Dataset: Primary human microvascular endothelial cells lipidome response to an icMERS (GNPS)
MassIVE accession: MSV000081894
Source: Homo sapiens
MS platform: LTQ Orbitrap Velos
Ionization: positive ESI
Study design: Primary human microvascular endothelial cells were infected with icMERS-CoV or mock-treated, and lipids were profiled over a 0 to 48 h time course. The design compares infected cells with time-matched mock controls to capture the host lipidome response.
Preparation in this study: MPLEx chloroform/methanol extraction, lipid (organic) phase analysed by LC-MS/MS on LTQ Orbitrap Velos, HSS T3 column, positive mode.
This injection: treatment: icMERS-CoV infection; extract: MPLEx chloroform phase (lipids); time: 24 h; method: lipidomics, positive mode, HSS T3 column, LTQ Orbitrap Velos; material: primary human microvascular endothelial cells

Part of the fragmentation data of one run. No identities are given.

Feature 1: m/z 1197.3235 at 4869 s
253.0096 19
621.2783 22
813.9365 26
842.7118 22
1026.0743 38
1062.0732 36
1123.1488 43
1125.8872 19
1127.2134 24
1139.3148 38
1162.3894 24
1178.7074 33
1179.3887 100
1180.3170 92

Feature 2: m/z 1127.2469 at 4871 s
268.2916 9
397.0887 5
717.6755 5
786.8912 5
845.8161 5
899.7799 5
964.0405 4
1055.3708 9
1069.0029 7
1092.3301 14
1098.3739 6
1109.1688 51
1110.2236 100
1127.2528 41

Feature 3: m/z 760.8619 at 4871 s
124.9999 1
184.0735 17
256.3000 4
284.3314 8
285.3349 1
340.3947 1
760.8626 100

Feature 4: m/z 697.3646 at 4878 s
305.3409 13
312.3244 4
323.3094 93
340.1431 13
469.4432 5
565.2396 3
566.7555 4
573.6461 4
580.7008 32
599.4993 12
636.9995 3
639.6047 5
678.9189 9
680.3027 100

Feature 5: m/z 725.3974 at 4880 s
340.1407 14
351.3570 100
361.3731 5
362.2801 10
364.3871 21
365.2926 27
453.6534 5
591.3309 7
608.7175 90
627.7360 10
666.7289 26
706.8659 19
707.8038 31
708.5673 51

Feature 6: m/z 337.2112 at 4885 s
109.0831 28
123.1163 88
125.0027 25
154.1726 22
167.2130 43
237.1699 39
264.0828 20
275.8802 23
277.1116 47
296.2633 21
301.2620 58
303.1457 24
320.2956 100
329.1776 36

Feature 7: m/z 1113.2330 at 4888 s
299.1050 3
365.2830 4
605.5233 4
608.3440 4
781.4435 3
859.7268 3
909.9488 3
912.0339 3
980.9292 6
1053.4037 8
1054.0277 6
1069.3516 3
1095.0853 4
1096.3381 100

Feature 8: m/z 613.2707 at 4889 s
239.1927 32
264.2680 5
340.0440 27
355.1578 6
356.0735 8
357.2719 8
358.1894 9
375.1826 4
554.3043 5
555.3860 4
583.8272 3
594.5226 8
596.0437 100
596.7759 7

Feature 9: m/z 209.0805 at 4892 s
139.1766 6
149.0537 100
167.1219 59
182.1460 7
191.0448 87

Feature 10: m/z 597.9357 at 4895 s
307.1776 22
310.0437 21
356.3029 22
504.2144 28
537.3735 33
538.1127 100
539.3032 21
540.4452 37
541.3552 28
552.5217 26
563.4263 22
579.6462 53
580.3212 33
581.6186 95

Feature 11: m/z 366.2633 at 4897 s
180.0497 16
194.1672 23
197.2006 13
275.0894 12
281.3447 14
288.3175 20
307.3083 20
308.1769 40
309.1292 86
322.1271 67
322.8243 32
340.0471 23
348.2649 100
349.3170 74

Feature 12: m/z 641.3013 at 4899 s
340.1586 21
412.3212 4
419.1748 2
428.4659 2
466.6787 3
524.7079 6
553.0019 3
567.4319 4
581.6119 5
583.6730 2
586.2639 4
621.8683 2
623.3464 19
624.2894 100

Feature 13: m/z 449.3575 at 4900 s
85.0749 31
99.1387 25
141.1089 100
142.1423 70
143.1427 17
150.1094 6
289.2437 40
290.2025 91
291.2231 100
307.3257 9
308.2063 35
309.3076 35
392.9413 5
431.4964 14

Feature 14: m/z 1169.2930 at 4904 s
282.3279 5
691.0170 16
755.3583 5
845.0193 7
1001.3652 12
1030.4377 9
1052.1569 6
1111.7987 9
1134.5338 11
1135.2988 6
1136.3145 6
1151.9120 65
1153.0261 33
1169.2953 100

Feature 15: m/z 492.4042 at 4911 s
151.0625 10
270.2433 26
351.1903 15
363.2274 13
403.2247 9
407.2499 9
432.6967 35
433.4730 20
434.5287 38
447.3772 100
474.3498 22
475.2665 62
476.1818 23
483.0621 11

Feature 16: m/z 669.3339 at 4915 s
277.3185 12
295.3314 100
311.3792 7
339.9424 24
381.1749 4
436.0456 4
524.6334 4
550.9319 8
552.6137 22
606.7882 3
609.5794 7
650.4914 14
651.6010 25
652.2874 71

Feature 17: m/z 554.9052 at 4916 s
496.4662 4
497.5131 2
536.6757 24
537.8380 100
538.4996 6

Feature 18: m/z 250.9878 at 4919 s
167.9936 2
176.0528 3
223.9767 21
241.9874 80
250.9877 100

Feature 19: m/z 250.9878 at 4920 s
123.1551 17
125.1084 4
132.9225 5
141.1747 5
149.0922 3
162.8950 3
175.1878 10
180.1727 10
189.1536 5
191.0905 22
205.2296 4
209.1006 24
215.2068 15
233.2269 100

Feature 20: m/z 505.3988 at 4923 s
237.2982 9
300.1016 14
319.2232 10
329.1669 11
353.3443 23
373.2633 14
405.4105 8
417.2685 20
432.0258 16
445.2055 29
447.3824 16
461.3458 11
487.5726 100
488.4496 30

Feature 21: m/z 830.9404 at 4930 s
184.0738 1
830.9422 100

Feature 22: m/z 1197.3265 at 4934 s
356.3381 17
785.2192 18
814.1887 23
845.0238 19
942.1405 29
944.4988 25
1061.7378 16
1063.8575 28
1139.5319 19
1153.3878 20
1155.5582 20
1178.5237 22
1179.2983 64
1180.2169 100

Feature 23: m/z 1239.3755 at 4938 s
783.4180 19
788.1230 41
898.1173 32
953.6606 26
957.1320 13
1157.8788 11
1177.1710 13
1179.4746 11
1183.9659 29
1189.3060 19
1219.7360 13
1221.4532 100
1222.5004 98
1230.1616 13

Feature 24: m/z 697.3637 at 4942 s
137.1639 4
323.3270 100
340.0023 22
425.3577 5
525.6178 4
552.8228 4
567.0547 6
573.4033 4
580.7856 24
599.7056 7
618.6722 6
622.4713 7
679.0504 23
680.3309 98

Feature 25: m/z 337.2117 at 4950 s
123.1660 6
182.1902 8
221.2531 8
225.1212 7
231.2455 7
245.2427 11
251.2723 14
253.2859 8
277.1691 7
279.1314 12
295.2623 17
301.2994 6
302.3346 8
319.3046 100

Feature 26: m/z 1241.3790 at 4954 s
347.9907 13
573.8840 22
610.0090 35
652.7213 18
986.7539 23
1019.8837 42
1024.7976 17
1053.3557 18
1202.3107 23
1206.1643 39
1223.2557 100
1224.3448 58
1225.2271 17
1239.5947 14

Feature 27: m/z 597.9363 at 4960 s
333.0267 48
340.3784 69
423.3501 30
478.1523 41
538.1829 67
539.5270 100
540.4495 83
551.6845 42
562.4941 69
563.5735 34
579.5283 35
580.5999 99
581.5982 88
588.6498 59

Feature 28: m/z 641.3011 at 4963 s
249.2138 3
267.3015 52
268.2203 3
284.1789 5
340.0302 21
413.3703 2
471.6715 3
509.3418 3
524.5884 4
581.6387 5
584.3661 3
622.8065 8
624.1208 100
625.1705 5

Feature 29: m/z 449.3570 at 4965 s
99.1349 25
141.1247 81
142.1320 74
143.1639 18
150.0262 7
289.1452 46
290.1873 100
291.0964 89
293.1505 8
308.3390 21
309.2057 42
391.2875 8
431.3298 10
432.2268 7

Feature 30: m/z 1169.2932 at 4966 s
536.3697 16
605.4529 12
610.2801 12
659.5970 14
984.0905 12
1037.7878 18
1082.1714 28
1108.2225 22
1110.0879 22
1119.4445 29
1126.7799 11
1139.8594 23
1152.5272 100
1153.2634 22

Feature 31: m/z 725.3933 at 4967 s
283.3295 8
319.3039 11
339.9617 15
351.3873 100
361.3768 12
362.3617 24
364.4318 35
365.3453 23
608.7742 88
627.7142 41
652.4412 8
666.6791 42
707.7440 44
708.4905 57

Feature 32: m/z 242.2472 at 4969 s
128.9927 2
140.1100 3
169.1812 3
182.1189 77
183.0514 7
184.2368 100
198.2186 2
201.0857 4
201.9014 3
225.2379 15

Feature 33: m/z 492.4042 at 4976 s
224.0146 13
307.1980 13
371.1346 11
379.0486 15
392.3775 10
404.1417 10
418.9844 14
434.2421 71
435.0062 11
447.4529 100
449.8874 15
456.1180 17
457.5383 15
474.7281 65

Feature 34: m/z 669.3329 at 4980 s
277.3267 12
295.2990 100
311.3643 4
340.0078 33
436.0269 10
535.1266 4
550.9721 8
552.7074 29
609.8985 5
611.4758 5
613.6788 6
650.6867 23
651.7775 40
652.4367 90

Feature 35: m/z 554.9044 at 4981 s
298.3619 3
497.5337 6
536.6285 13
537.8126 100
538.5206 7

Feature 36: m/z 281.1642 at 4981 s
149.0233 60
150.0266 100
151.0286 83
215.8307 10
245.2115 8
245.2199 8
281.1637 16

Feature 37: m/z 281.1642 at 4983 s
149.0750 14
149.9600 12
151.0520 13
182.2081 3
205.0970 18
206.1275 38
207.1031 100
223.2395 2
245.1938 2
246.2437 4
263.2362 15

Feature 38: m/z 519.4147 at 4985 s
295.3260 19
319.2096 17
329.2260 25
371.2226 19
387.2378 17
436.7383 15
445.3749 16
459.2316 27
461.4764 93
485.3045 25
492.4359 20
501.4915 100
502.3674 77
510.9391 14

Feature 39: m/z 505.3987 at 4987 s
169.1338 16
211.0890 31
253.2484 27
293.2089 15
309.3409 25
343.3220 15
393.3424 17
438.2349 17
447.3509 25
450.0264 18
471.4461 23
487.4477 100
488.5022 56
489.1985 55

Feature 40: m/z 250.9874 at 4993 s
176.0533 4
223.9767 22
241.9874 97
250.9877 100

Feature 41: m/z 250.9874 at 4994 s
117.1006 11
139.1446 13
147.0905 6
149.1491 9
175.1176 39
184.0949 6
191.0902 20
193.1600 12
194.1674 13
203.1635 16
215.1816 13
217.1685 6
223.1236 12
233.2766 100

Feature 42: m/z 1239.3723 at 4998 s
437.4685 29
492.0305 18
874.9473 35
881.1016 17
984.6177 36
1000.5574 33
1110.0399 17
1192.7092 36
1203.5438 25
1209.2286 21
1221.4515 37
1222.3982 100
1224.0505 27
1229.2366 27

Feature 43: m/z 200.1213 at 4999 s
107.1103 3
111.0694 6
122.1376 3
127.1538 5
139.1572 5
140.1714 43
142.1718 10
143.1708 11
158.1114 42
159.0538 16
159.9276 10
165.1028 5
182.1414 54
183.1842 100

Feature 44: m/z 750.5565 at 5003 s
361.2508 29
364.3428 60
387.3258 23
390.3517 81
423.3231 7
470.4705 8
494.4683 10
507.4409 10
605.5393 12
609.6417 22
613.4888 11
690.5984 15
732.6083 100
733.5051 17

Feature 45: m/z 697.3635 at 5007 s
311.3139 24
323.3480 96
339.9052 30
552.6160 8
566.6611 5
580.7544 31
599.4076 5
621.2215 6
637.0803 7
638.6785 16
678.7183 11
679.7448 51
680.3747 100
688.6816 10

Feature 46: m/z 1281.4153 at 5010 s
310.2725 31
365.4260 40
694.6337 41
790.0267 53
931.1335 63
1027.7158 52
1029.9517 100
1030.7836 42
1046.6243 33
1209.0846 43
1232.1776 29
1246.4513 89
1264.1473 63
1265.1235 36

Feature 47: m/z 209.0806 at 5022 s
139.1614 5
148.9945 100
167.0021 50
182.1972 8
191.0102 80

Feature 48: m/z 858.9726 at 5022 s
858.3935 1
858.4706 1
858.5439 1
858.6215 1
858.6962 1
858.9721 100
859.2333 1
859.3036 1
859.3847 1
859.4557 1

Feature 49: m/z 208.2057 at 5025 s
207.1942 1
208.1696 24
208.2059 100

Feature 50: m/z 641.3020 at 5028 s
267.2176 49
284.2110 4
339.9852 16
341.3259 3
391.2619 3
395.2480 2
524.7532 8
529.3625 2
556.5601 3
622.6821 8
624.2061 100
624.9561 5

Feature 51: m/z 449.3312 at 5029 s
141.1713 74
142.1651 66
143.1715 22
149.0505 9
276.1465 5
289.1829 49
290.1452 77
291.2172 100
292.2343 4
308.2779 35
309.2324 36
371.2656 6
431.4782 13
432.2397 5

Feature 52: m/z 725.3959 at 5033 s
283.1649 6
333.4114 31
339.9919 8
351.3612 100
362.2985 6
364.1430 19
365.4503 9
605.6964 6
608.7089 90
627.6284 16
666.5920 44
668.2598 7
706.9486 22
708.1720 86

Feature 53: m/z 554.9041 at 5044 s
270.2949 7
429.1384 3
469.3068 3
470.3854 4
536.6552 23
537.8431 100
546.8322 3

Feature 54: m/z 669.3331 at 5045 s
277.2405 18
295.2469 100
339.9023 21
423.2849 2
436.0246 5
546.2013 3
550.8477 5
552.6336 29
553.4203 3
566.7434 3
609.6501 5
611.4359 3
651.4776 37
652.3193 83

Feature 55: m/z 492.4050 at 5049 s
168.1437 8
291.2473 9
366.4398 8
393.4128 8
418.0112 8
432.3173 29
434.0305 9
436.3771 13
447.4848 100
456.4642 13
474.5577 41
475.4420 51
482.9249 14
484.4119 27

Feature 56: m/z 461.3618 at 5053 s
83.1167 10
85.0973 38
113.0952 7
141.0837 78
148.9964 11
155.1297 56
287.9152 2
289.0972 100
303.1474 82
307.2033 46
321.2224 33
403.2434 4
443.2983 4
444.3198 2

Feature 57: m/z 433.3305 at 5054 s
83.0767 5
85.1217 43
99.1100 20
141.1059 85
149.1139 23
275.1443 87
289.0719 100
293.1779 26
307.2132 28
321.0563 5
322.8646 5
375.0681 5
415.4813 8
416.3562 5

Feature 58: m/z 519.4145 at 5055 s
263.1704 28
269.2129 16
307.2601 15
385.4317 44
436.9513 18
443.3944 19
445.4127 15
449.6727 16
460.3349 17
462.1879 15
492.5831 35
501.4080 100
502.5569 62
503.4589 40

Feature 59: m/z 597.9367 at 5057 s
243.1935 21
335.1851 20
454.3275 24
479.4767 21
513.1463 40
524.3593 20
537.6803 98
538.7547 46
539.5042 30
540.4390 35
554.5216 25
579.5072 69
580.6352 100
581.5740 73

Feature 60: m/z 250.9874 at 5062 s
176.0526 3
223.9769 18
241.9875 75
250.9878 100

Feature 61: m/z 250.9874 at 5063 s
58.9522 12
108.0155 7
135.1472 8
139.0863 5
151.0642 5
175.0902 6
176.2249 9
181.1972 9
191.1477 7
193.2139 8
208.0435 5
218.1928 9
222.7690 8
233.1316 100

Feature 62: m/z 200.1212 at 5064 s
103.0778 34
112.1313 17
115.1030 12
117.0735 6
130.1160 18
140.1253 61
140.9967 8
154.1331 24
158.1241 11
159.1668 71
160.1234 13
168.0524 17
182.0667 100
183.1129 85

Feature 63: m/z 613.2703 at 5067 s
255.2234 5
264.2795 5
339.7468 11
357.1702 5
358.1590 13
359.1677 9
367.2626 4
496.4509 7
525.4255 5
551.0132 4
555.4897 10
594.4125 9
596.1600 100
597.0026 7

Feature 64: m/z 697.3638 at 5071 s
305.2866 15
311.3142 15
323.3359 48
340.0843 22
550.6848 5
552.6947 5
580.8292 6
599.5835 6
637.3840 5
638.6893 4
639.7192 3
677.8535 4
678.9948 11
680.2546 100

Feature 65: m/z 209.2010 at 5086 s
139.1842 8
149.0188 99
167.0280 59
191.0067 100

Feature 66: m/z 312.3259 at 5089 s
122.0719 10
135.1367 11
139.1225 14
172.0439 15
181.1988 9
183.0448 20
236.2378 12
266.3082 19
267.3261 22
270.0813 12
277.1899 20
280.2669 13
294.2740 100
295.2349 41

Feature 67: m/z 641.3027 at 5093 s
249.1051 5
267.2448 50
283.3470 11
284.2575 6
339.0435 4
340.1273 19
340.9029 2
361.1594 3
490.4184 2
501.1688 3
556.4742 4
562.2476 2
622.6615 7
624.1882 100

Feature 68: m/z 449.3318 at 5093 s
99.0975 35
141.1009 100
149.1306 4
239.1075 4
289.2779 28
290.2178 98
291.1667 87
295.2838 4
307.1905 6
308.1489 31
309.2630 38
337.2455 5
350.3811 5
431.4255 25

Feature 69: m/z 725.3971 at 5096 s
333.3627 22
340.0114 27
351.3368 100
361.2955 14
364.3157 39
365.4120 24
487.9314 10
608.7218 59
627.6035 27
640.0740 15
666.5585 67
706.5820 23
707.7594 64
708.5755 55

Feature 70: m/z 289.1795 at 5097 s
105.0808 9
106.1458 91
107.1431 19
169.1829 11
175.2023 19
193.2386 15
228.0307 45
229.1573 51
230.0827 28
231.0898 11
243.1898 19
247.1626 18
271.0953 100
272.1793 35

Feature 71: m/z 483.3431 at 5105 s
171.1713 14
227.1646 15
297.3641 12
329.3829 52
330.2707 12
343.1650 22
423.3325 30
424.3647 26
425.3392 27
426.2481 21
447.2105 25
465.2818 88
466.5259 100
474.9507 37

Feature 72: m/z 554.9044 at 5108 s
470.3101 5
536.6780 13
537.8382 100
538.8806 2

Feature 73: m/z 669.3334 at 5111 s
137.0627 2
277.2877 7
295.2313 68
311.3005 3
312.3395 2
340.0358 28
358.4309 3
436.0052 7
550.8926 6
552.5231 12
609.9463 7
649.5480 3
650.4547 6
652.1949 100

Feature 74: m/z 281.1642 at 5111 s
149.0230 60
150.0267 95
151.0280 100
187.9229 11
214.9609 10

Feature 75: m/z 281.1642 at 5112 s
149.0338 10
150.0933 15
151.0855 16
204.9780 22
206.0533 43
207.0833 100
235.2355 2
238.1215 2
245.3088 5
246.3089 4
263.2779 6
264.2953 6

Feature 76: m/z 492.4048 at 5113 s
183.0522 9
243.1686 10
366.2770 6
379.0492 8
407.3378 8
432.3854 13
433.1392 10
447.3392 100
449.1899 7
465.7516 9
474.4148 49
475.4712 28
476.4404 18
484.0022 17

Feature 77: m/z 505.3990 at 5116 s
175.0660 34
342.8492 44
369.1608 46
391.2808 26
420.2997 24
445.4654 88
447.2816 50
448.3372 27
469.5422 44
474.3701 27
486.7025 45
487.5413 91
488.3329 66
497.2051 100

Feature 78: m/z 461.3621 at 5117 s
85.0566 41
99.0965 45
113.1348 10
141.0892 84
149.0023 13
155.1152 63
167.0394 5
289.1480 100
303.1653 85
307.2646 40
321.1989 32
403.4526 2
443.3027 5

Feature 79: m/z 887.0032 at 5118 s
886.0158 1
886.6613 1
887.0032 100
887.2697 1
887.3470 1
887.4269 1

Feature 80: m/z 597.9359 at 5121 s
207.2490 22
409.1670 23
424.3117 32
437.4147 21
447.1955 23
462.0037 46
469.2600 21
513.3137 33
537.6545 52
538.7460 32
540.6685 53
579.6083 39
581.5441 100
583.0350 41

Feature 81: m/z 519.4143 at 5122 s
295.9849 17
345.2315 17
355.4128 15
383.1445 18
427.3840 19
461.4768 57
462.5426 21
463.4808 28
478.3270 15
483.3493 41
484.4834 33
501.4447 100
502.3772 37
510.8139 17

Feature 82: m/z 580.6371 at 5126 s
268.3385 9
297.3636 5
301.1219 28
302.1705 24
312.3439 11
525.3752 5
562.6826 100
563.7849 54

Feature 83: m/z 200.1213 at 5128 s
58.9914 12
103.0986 38
123.1585 5
140.0663 54
141.0499 21
142.0626 5
154.1648 40
158.0121 16
159.1093 36
160.0320 18
165.1803 7
182.0824 100
183.1242 84

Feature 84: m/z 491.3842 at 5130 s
210.8152 24
270.3394 26
276.3406 23
333.1722 14
379.2945 22
406.0551 17
415.2918 15
431.2071 19
431.9434 14
433.0420 20
435.3809 54
473.4773 100
474.5129 76
482.9453 29

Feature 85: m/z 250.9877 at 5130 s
176.0526 4
223.9770 18
241.9874 81
250.9877 100

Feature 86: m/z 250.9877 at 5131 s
101.0974 5
141.1848 5
145.1696 6
149.0857 9
174.9594 21
176.1253 6
177.2090 8
179.1347 7
191.1307 20
193.2488 5
208.2458 6
215.2679 19
233.1763 100
233.9979 13

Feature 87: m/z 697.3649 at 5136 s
305.3612 17
311.3623 20
323.3262 100
340.0833 29
454.2712 4
566.7960 6
580.8049 24
593.5346 4
594.9236 9
599.6720 11
637.5060 5
678.8409 13
679.6952 22
680.4648 85

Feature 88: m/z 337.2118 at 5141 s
165.1239 13
177.0377 10
185.2358 12
210.7736 21
239.1809 7
249.1792 21
251.1658 10
279.3012 36
281.0332 14
293.2485 17
294.3239 9
301.3693 8
319.3874 100
320.2952 27

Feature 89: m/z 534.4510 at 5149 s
96.0519 8
233.9893 9
288.9087 17
296.3320 19
302.9035 14
347.9246 13
372.8500 12
379.4024 9
415.8600 69
416.8577 11
460.3606 9
474.8717 100
475.8733 33
492.8841 16

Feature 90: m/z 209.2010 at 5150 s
148.9913 100
166.1990 3
167.0148 52
191.0142 82

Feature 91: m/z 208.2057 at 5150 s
100.1111 1
208.2058 100
